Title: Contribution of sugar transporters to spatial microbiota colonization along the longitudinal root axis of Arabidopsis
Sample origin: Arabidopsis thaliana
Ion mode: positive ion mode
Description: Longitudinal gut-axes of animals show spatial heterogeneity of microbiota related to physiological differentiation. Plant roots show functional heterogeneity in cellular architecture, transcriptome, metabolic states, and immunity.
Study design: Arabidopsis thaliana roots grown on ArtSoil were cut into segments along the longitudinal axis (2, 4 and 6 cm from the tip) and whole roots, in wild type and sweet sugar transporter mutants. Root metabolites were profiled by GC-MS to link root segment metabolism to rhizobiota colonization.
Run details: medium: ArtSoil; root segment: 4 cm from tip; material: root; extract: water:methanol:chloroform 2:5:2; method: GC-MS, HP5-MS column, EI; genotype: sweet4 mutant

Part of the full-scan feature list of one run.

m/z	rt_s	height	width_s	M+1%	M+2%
102.0	556	2.4e3	2	-	-
190.0	556	1.7e3	2	-	-
189.0	557	5.9e3	1	-	-
292.1	557	4.8e3	2	30	17
205.0	557	2.2e3	2	20	-
117.0	557	4.3e3	3	-	-
183.0	557	1.9e3	2	-	-
103.0	557	4.8e3	3	-	-
101.0	558	3.5e3	3	-	-
222.0	558	2.1e3	1	22	-
341.0	558	2.1e3	2	-	-
89.0	558	2.1e3	3	-	-
86.0	559	2.6e3	2	-	-
285.1	559	4.9e3	1	21	13
174.1	559	3.2e3	1	-	-
227.0	559	1.4e3	2	24	-
241.1	561	5.9e3	1	21	7
255.1	561	3.1e3	2	-	-
256.0	561	3.1e3	1	-	-
99.0	561	3.0e3	2	-	-
113.0	561	1.8e3	2	-	-
143.0	562	2.1e3	2	-	-
245.0	562	1.0e4	1	23	11
341.0	563	1.3e3	2	-	-
81.0	564	1.6e3	2	-	-
103.0	565	5.3e3	2	-	-
205.0	565	1.6e3	1	22	-
87.9	565	1.5e3	2	-	-
283.0	567	1.3e3	2	26	-
357.0	567	1.6e3	2	27	-
281.0	567	6.5e3	2	-	-
267.0	567	5.6e3	2	31	20
355.1	567	5.2e3	2	33	-
443.2	567	4.3e3	2	-	-
282.0	567	2.1e3	2	-	-
444.1	567	2.1e3	1	-	-
129.0	567	2.0e3	2	-	-
445.1	567	1.4e3	1	-	-
217.1	568	2.5e3	2	-	-
213.0	568	1.3e3	2	-	-
